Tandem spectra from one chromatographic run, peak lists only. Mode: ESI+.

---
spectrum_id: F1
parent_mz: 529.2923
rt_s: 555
x: [111.0402,133.0336,135.1122,142.9390,142.9735,144.9341,153.1288,158.9642,160.9542,162.9440,165.0417,193.1207,195.0954,200.9475,229.1968,241.2141,257.1853,264.2920,284.8129,327.2062,347.1715,364.7987,369.3615,405.3389,432.3705,460.8078,485.4090,488.3831,492.3141,495.4198,511.2819,511.4095,511.5174,515.2920,526.4067,527.4238]
ab: [18,11,11,100,15,13,9,13,28,10,9,11,14,9,11,13,13,10,11,9,9,11,10,10,16,11,13,11,9,9,32,14,9,10,9,28]

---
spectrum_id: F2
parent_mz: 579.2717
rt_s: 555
x: [81.0712,117.0972,142.9377,145.1042,160.9512,164.9199,166.9150,173.1506,184.8895,189.1659,210.9269,212.9257,222.9471,232.1862,239.2024,252.8807,255.2604,259.2331,269.7202,276.8778,283.1984,283.2586,311.1898,369.3593,370.3559,511.2739,527.7815,534.7047,537.3005,551.8342,563.5093,565.4316,571.4081,571.4462,576.4851,577.5048]
ab: [4,5,11,5,5,100,7,5,4,6,17,5,6,5,5,4,4,5,5,5,4,5,7,6,4,5,5,6,5,4,4,5,4,5,12,8]

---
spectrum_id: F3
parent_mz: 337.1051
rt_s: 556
x: [83.0920,90.9738,141.1610,141.9699,184.8868,185.0437,203.0752,224.9105,321.2751,335.1826,337.1049]
ab: [32,33,26,5,47,34,31,52,5,44,100]

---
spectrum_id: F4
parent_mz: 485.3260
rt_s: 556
x: [85.0642,93.0639,101.0568,106.0840,111.1199,125.9113,145.0204,161.0793,177.1628,191.1809,219.2140,240.7823,271.7941,281.9019,293.9094,316.8578,327.2568,363.2819,369.3560,370.3553,373.7033,406.7978,415.3136,418.1991,442.3986,467.3862,469.3911,476.8804,483.4275,485.3239]
ab: [11,13,12,12,14,5,11,11,11,10,11,1,9,14,4,10,9,9,19,13,3,10,13,8,12,13,12,6,5,100]

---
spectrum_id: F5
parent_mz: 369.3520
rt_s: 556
x: [95.0845,98.1050,111.1199,123.1120,134.0353,135.1123,137.1394,147.1131,149.1309,159.1174,162.1382,175.1523,184.8923,189.1617,202.1669,203.1775,217.1907,257.7214,266.7574,284.8132,285.2697,313.2833,321.8705,327.4043,329.3568,366.9969,367.2712,367.8505,369.3493]
ab: [94,57,37,42,17,47,54,44,44,33,54,44,51,52,47,49,33,39,6,50,23,33,26,21,11,32,28,30,100]

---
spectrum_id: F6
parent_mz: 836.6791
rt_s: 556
x: [99.1257,113.1281,141.1624,142.9356,157.0902,163.0914,173.0879,191.1479,195.1373,209.0794,233.1838,241.2544,257.1855,281.1948,281.2490,282.2552,326.2614,358.8773,369.3487,371.1597,396.8790,400.9527,419.8268,452.2707,525.3592,659.4453,705.2183,724.4796,792.5439,794.3302,815.9962,816.6380,832.6334,834.5466,834.6251,836.6801]
ab: [18,21,22,19,23,20,17,29,22,17,19,18,24,20,63,50,19,18,24,17,26,24,18,22,26,17,20,20,19,20,18,18,21,19,21,100]

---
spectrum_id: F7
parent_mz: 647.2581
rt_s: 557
x: [98.9831,137.0927,142.9391,143.9378,164.9197,164.9498,165.9214,166.9242,210.9171,227.1788,232.9105,233.9097,250.9224,254.9521,255.2347,259.2041,264.8432,267.2308,277.1721,282.8593,283.2764,291.1958,309.8163,312.2635,366.1821,369.3458,378.2746,393.2987,442.2979,463.4031,529.2892,576.5029,577.5063,591.0906,613.4090,647.2640]
ab: [15,14,24,13,100,14,11,12,12,12,46,13,21,11,11,13,13,24,11,15,14,17,13,16,15,15,11,12,14,19,13,14,12,16,14,29]

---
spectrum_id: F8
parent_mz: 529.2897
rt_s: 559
x: [142.9381,143.1066,153.0894,156.1396,177.1705,189.1657,190.9251,191.9014,193.1233,196.9155,202.1581,203.1375,226.9561,235.2523,237.2445,255.1679,261.1985,262.1858,263.2362,267.0948,281.2410,282.2554,359.8566,362.8647,369.3450,473.2098,484.4326,495.4151,510.4983,511.2841,511.5081,512.2968,526.4529,527.2510,527.4234,527.4702]
ab: [100,27,23,21,27,23,39,26,24,31,25,23,23,21,30,27,25,29,28,27,22,26,34,22,23,23,25,26,45,69,22,37,28,28,23,23]

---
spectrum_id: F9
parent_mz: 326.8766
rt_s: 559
x: [90.9775,117.0927,151.8081,158.9625,158.9993,165.8445,194.9870,250.1438,253.9056,256.8696,281.8981,283.0977,283.1880,287.1559,309.2146,325.1775,325.2671]
ab: [49,41,46,100,47,4,4,28,28,38,22,16,24,4,17,38,26]

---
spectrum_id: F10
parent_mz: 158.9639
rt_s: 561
x: [90.9767,117.9592]
ab: [100,24]

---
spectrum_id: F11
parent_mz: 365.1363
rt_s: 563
x: [151.1499,158.9692,185.8908,196.8569,226.9440,227.9014,246.1230,252.8772,279.0284,296.0942,319.2823,347.3275,348.2760,348.7770,349.7839,351.3322,365.1337]
ab: [23,40,23,21,26,9,30,26,4,36,19,34,29,19,4,31,100]

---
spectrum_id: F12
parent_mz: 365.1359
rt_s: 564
x: [89.0631,133.0817,149.9499,151.0986,158.9667,158.9868,177.1070,184.8947,215.0920,226.9471,227.8743,252.8329,252.8771,296.8541,298.8680,319.2859,320.8636,321.1713,347.3195,361.0266,363.1714,363.3192,365.1362]
ab: [35,22,3,29,19,28,26,16,14,30,11,21,14,29,21,31,26,12,34,3,9,13,100]

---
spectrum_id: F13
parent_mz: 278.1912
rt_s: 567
x: [149.0282,177.0966,185.8882,191.0890,193.0848,203.0780,218.1097,219.0520,220.8770,233.1354,234.1287,237.8882,238.9041,253.9312,253.9914,261.8932,264.9195,276.1736,278.1939]
ab: [34,8,40,61,4,23,43,31,12,33,28,33,17,52,28,29,15,17,100]

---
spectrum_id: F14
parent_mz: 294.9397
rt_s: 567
x: [89.8774,90.9783,158.9630,182.8865,184.9084,184.9327,226.9522,228.8719,241.1524,249.1389,272.8732,278.2157,279.2246,280.2054,293.1361]
ab: [32,89,100,35,56,7,52,24,33,21,24,39,24,26,20]

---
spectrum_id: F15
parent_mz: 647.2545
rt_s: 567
x: [85.0990,102.0665,117.0928,125.0517,133.0864,142.9397,142.9688,149.1332,162.9137,164.8605,164.9196,166.9268,177.1204,180.1066,214.1544,221.1312,232.9085,233.9159,243.1074,254.8380,255.2380,264.8710,282.2623,283.2719,309.2673,311.2158,312.1793,337.7542,359.2501,396.2573,423.3245,464.4124,480.7603,564.6232,617.9324,647.2553]
ab: [26,32,28,24,22,23,36,24,24,27,100,30,26,24,28,23,44,24,28,29,24,27,23,29,23,24,25,22,22,23,28,22,23,23,22,36]

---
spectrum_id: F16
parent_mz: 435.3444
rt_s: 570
x: [90.9757,90.9890,107.0690,132.9902,182.9000,184.8848,185.0031,232.9350,252.8838,268.9698,296.8614,301.9833,321.8526,365.1370,377.1583,388.8519,391.3462,414.1517,419.3747,433.3689,433.4007,435.3393]
ab: [54,22,50,36,22,95,10,43,36,36,41,26,43,26,56,45,33,5,45,44,30,100]

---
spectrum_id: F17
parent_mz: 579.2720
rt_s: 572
x: [101.0729,111.1178,116.0798,117.0929,142.9368,158.9695,162.0725,164.9200,165.9191,210.9245,221.1343,227.1701,241.2175,244.9025,262.2635,269.2210,272.7126,282.2880,284.8119,288.1983,308.8866,311.0180,313.1181,352.8026,353.8040,358.2714,367.7591,392.2748,394.8185,462.3203,509.7346,528.8829,538.8685,562.5294,572.0690,579.2684]
ab: [21,22,24,24,25,26,25,100,26,30,22,22,24,25,22,28,22,34,30,23,28,23,25,34,21,34,23,23,21,22,21,21,25,32,22,21]

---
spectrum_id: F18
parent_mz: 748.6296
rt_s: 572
x: [111.1136,115.0774,117.0901,125.1007,130.9144,135.1146,137.1371,141.1641,142.9428,157.1291,159.1400,164.9220,191.1782,213.1850,219.2103,226.9558,258.8972,259.0956,264.8517,267.1732,281.2481,283.2552,284.2533,284.7227,321.3251,322.8163,325.1565,342.7697,430.9130,432.9664,442.8857,530.3467,572.4589,582.0207,746.5731,748.6251]
ab: [16,17,28,16,16,17,16,29,16,15,14,46,14,18,15,14,14,15,16,19,100,22,16,18,16,14,14,14,16,15,17,17,16,15,16,66]

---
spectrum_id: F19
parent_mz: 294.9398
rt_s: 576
x: [90.9764,158.9684,159.1097,159.9710,162.9085,215.1796,226.9530,227.9585,234.2230,234.8532,249.0824,275.1866]
ab: [79,100,11,38,37,36,36,44,34,5,54,30]

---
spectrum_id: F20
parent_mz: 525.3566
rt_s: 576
x: [191.9002,197.0077,228.8989,252.8678,267.2022,269.2076,270.2556,273.9941,281.2512,290.8363,294.2364,320.8688,321.8666,323.2912,325.1310,325.3210,351.7984,352.8021,355.1509,358.8544,381.3391,382.3296,388.8681,406.2920,410.7479,425.3227,446.7532,453.8528,456.8612,459.8567,479.4055,480.4550,506.4226,510.4164,517.9081,525.3561]
ab: [19,25,15,25,24,15,19,34,17,15,29,17,16,23,18,14,17,16,18,17,20,14,14,18,24,22,14,14,18,21,14,14,24,17,15,100]

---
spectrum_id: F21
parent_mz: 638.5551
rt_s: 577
x: [91.0782,115.0797,117.0925,125.1341,134.0838,142.9405,164.9210,214.1605,255.2351,256.2430,275.1936,285.7234,308.2477,313.3047,319.2369,331.2141,335.8721,345.2487,377.9351,396.2776,400.8495,412.3053,414.9697,417.2406,480.3339,508.8018,514.9771,537.5175,547.7282,621.5258,622.5338,633.4824,635.5723,636.5425,636.5839,638.5494]
ab: [25,26,26,27,28,28,42,27,26,44,28,31,28,46,32,27,29,32,29,37,27,25,36,25,41,34,29,29,30,51,38,43,32,36,29,100]

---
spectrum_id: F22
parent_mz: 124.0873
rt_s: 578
x: [99.9328,124.0880]
ab: [24,100]

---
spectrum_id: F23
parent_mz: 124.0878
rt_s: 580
x: [123.0897,123.9649,124.0368,124.0872]
ab: [13,17,26,100]

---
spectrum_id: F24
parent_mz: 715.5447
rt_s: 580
x: [111.0778,133.0877,181.9466,184.8866,191.1284,226.9630,257.1660,272.2133,277.1355,283.7268,285.1282,291.7288,294.2151,294.8674,301.2337,303.7265,307.2619,317.1936,329.1976,329.7569,332.2452,340.8260,358.7864,360.9360,389.2090,456.8262,495.3886,510.0076,511.2789,525.4086,551.0958,599.4277,645.5208,647.7653,713.4927,715.5409]
ab: [61,93,54,50,54,59,55,56,52,55,51,62,94,50,65,68,52,70,50,68,50,62,95,62,52,67,50,60,75,53,61,53,67,54,50,100]

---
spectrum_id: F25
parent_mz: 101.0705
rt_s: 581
x: [84.0405,101.0711]
ab: [17,100]

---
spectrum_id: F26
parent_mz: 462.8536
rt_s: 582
x: [82.9867,90.9762,113.1302,158.9630,183.2063,184.8865,200.9501,208.0340,208.9123,226.9534,244.9579,252.8802,262.8685,265.1845,294.8571,294.9390,296.8676,296.9156,299.1532,326.8732,331.0540,354.8022,388.7384,397.1159]
ab: [30,49,37,37,34,46,19,37,38,100,35,28,20,36,29,34,16,27,36,46,23,10,39,29]

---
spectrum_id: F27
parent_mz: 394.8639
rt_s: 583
x: [89.0630,90.9755,97.1032,158.9725,172.1264,184.8838,186.9003,192.9189,204.0903,220.8649,226.9523,228.8776,240.9052,258.8806,268.0930,282.8835,284.8194,297.2651,322.2623,323.2551,346.7898,348.7732,350.8032,365.8546,371.2126,377.3260,378.3358,379.3072,393.0539,393.2628,393.3535]
ab: [23,100,34,38,52,35,27,22,42,23,46,20,45,29,10,41,13,36,44,23,23,29,31,4,17,32,22,17,17,26,19]

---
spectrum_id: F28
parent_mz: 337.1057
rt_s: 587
x: [107.9643,135.0150,140.0717,151.1034,201.0741,203.1428,209.1221,218.8781,289.1873,317.1722,337.1022]
ab: [38,21,20,37,22,21,21,10,25,24,100]

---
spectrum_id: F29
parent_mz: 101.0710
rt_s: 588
x: [101.0715,101.1105]
ab: [100,23]

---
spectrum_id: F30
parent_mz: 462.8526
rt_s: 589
x: [90.9756,132.9852,158.9643,161.0184,165.9929,170.9624,172.0793,184.0521,184.8907,205.1793,226.9516,229.1362,230.0881,256.9604,265.1941,284.8158,290.2090,292.9552,324.8689,351.2276,352.8276,395.9083,418.1655,421.3545,444.2014,447.3115,449.1128,449.3782,453.1282,461.2339]
ab: [65,32,62,23,38,34,11,41,23,31,100,18,44,37,40,16,23,29,31,26,23,43,22,34,38,31,26,19,4,17]

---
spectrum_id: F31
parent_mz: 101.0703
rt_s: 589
x: [101.0126,101.0701]
ab: [56,100]

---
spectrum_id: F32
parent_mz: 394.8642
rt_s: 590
x: [88.9936,90.9757,120.0909,120.9836,123.0918,135.0149,158.9633,184.8891,226.9497,227.9582,244.9516,322.2407,323.2621,325.8012,350.8030,368.8798,372.2166,377.3157,393.2981]
ab: [7,21,17,22,16,19,14,19,100,28,13,21,17,15,16,22,18,21,21]

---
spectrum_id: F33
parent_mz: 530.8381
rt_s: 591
x: [90.9793,91.9794,120.9881,124.0819,142.9409,158.9669,163.0758,184.8972,190.9002,208.9209,226.9503,243.9477,249.1918,258.8902,271.2628,272.2459,280.8009,284.8138,294.9389,329.2370,336.8517,345.0113,347.9642,350.9483,352.8054,354.0685,355.8588,362.9204,397.0048,418.8040,435.3678,446.7232,462.4901,487.0741,487.3725,488.3253]
ab: [34,25,32,30,37,31,24,22,53,29,100,31,34,39,22,25,24,28,38,33,24,38,44,26,19,23,38,40,29,27,38,31,25,22,32,19]

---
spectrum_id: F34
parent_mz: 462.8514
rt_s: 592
x: [85.1025,90.9831,135.0010,141.1606,158.9659,160.9981,161.0562,175.9577,183.2169,185.9122,200.9527,226.9507,227.9700,238.9035,266.1920,267.0944,269.1810,294.9424,307.8976,320.8610,323.2226,326.8388,346.7891,350.8009,351.8163,389.2633,395.0305,396.9253,418.1653,421.3462,426.2201,443.2549,447.3922,455.3184,461.2934]
ab: [37,42,35,31,51,30,31,35,29,31,51,100,27,23,28,36,20,33,32,9,41,44,23,29,22,33,11,20,31,32,27,34,27,41,37]

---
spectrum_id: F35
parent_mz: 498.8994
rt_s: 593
x: [91.0038,158.9642,162.9410,184.8888,184.9078,199.1699,226.9026,226.9530,227.0014,242.9269,252.8734,263.0840,268.8286,282.8261,294.9380,302.8326,304.9812,319.0117,320.8643,334.2003,335.7649,342.7768,350.8361,362.9297,386.8586,390.3463,428.8299,430.3338,430.9030,430.9361,431.1053,451.7956,460.2903,464.4195,483.3470,497.3938]
ab: [25,70,25,21,25,21,21,100,32,16,26,31,21,19,29,27,31,27,16,24,29,24,20,37,27,30,22,23,26,27,18,19,14,18,29,20]

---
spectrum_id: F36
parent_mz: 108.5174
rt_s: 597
x: [99.5137,107.0173,108.5155]
ab: [42,55,100]

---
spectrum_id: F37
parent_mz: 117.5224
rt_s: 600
x: [76.9348,82.0098,82.8907,85.9426,87.0042,94.0114,98.9987,99.9468,100.0290,115.0323,115.9680]
ab: [50,47,50,47,60,37,38,100,68,17,39]

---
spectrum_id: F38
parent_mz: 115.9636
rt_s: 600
x: [97.9709,104.0074,113.0537,113.9665,115.9640]
ab: [30,46,40,28,100]

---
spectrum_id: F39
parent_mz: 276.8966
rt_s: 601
x: [117.0926,149.0212,162.8803,173.8681,179.8795,189.8687,190.8741,193.8669,197.8918,201.8894,208.8848,213.8835,214.9255,215.9031,217.8582,224.8979,232.9313,233.1285,235.0782,235.8701,236.8801,237.8661,237.9053,241.8810,252.8755,253.8794,253.9211,254.0003,254.8877,254.9199,255.8921,255.9323,266.8995,271.8936,273.8834,276.8982]
ab: [14,13,26,10,18,11,9,13,22,9,20,11,11,23,11,10,11,10,13,32,20,10,13,9,11,100,9,12,29,13,13,18,10,11,21,67]

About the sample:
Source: Homo sapiens
Acquired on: maXis
Clinical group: healthy
Method: C18 positive ESI, maXis Q-TOF
Treatment: personal products resumed
Time: week 8
Material: skin swab, Face
Data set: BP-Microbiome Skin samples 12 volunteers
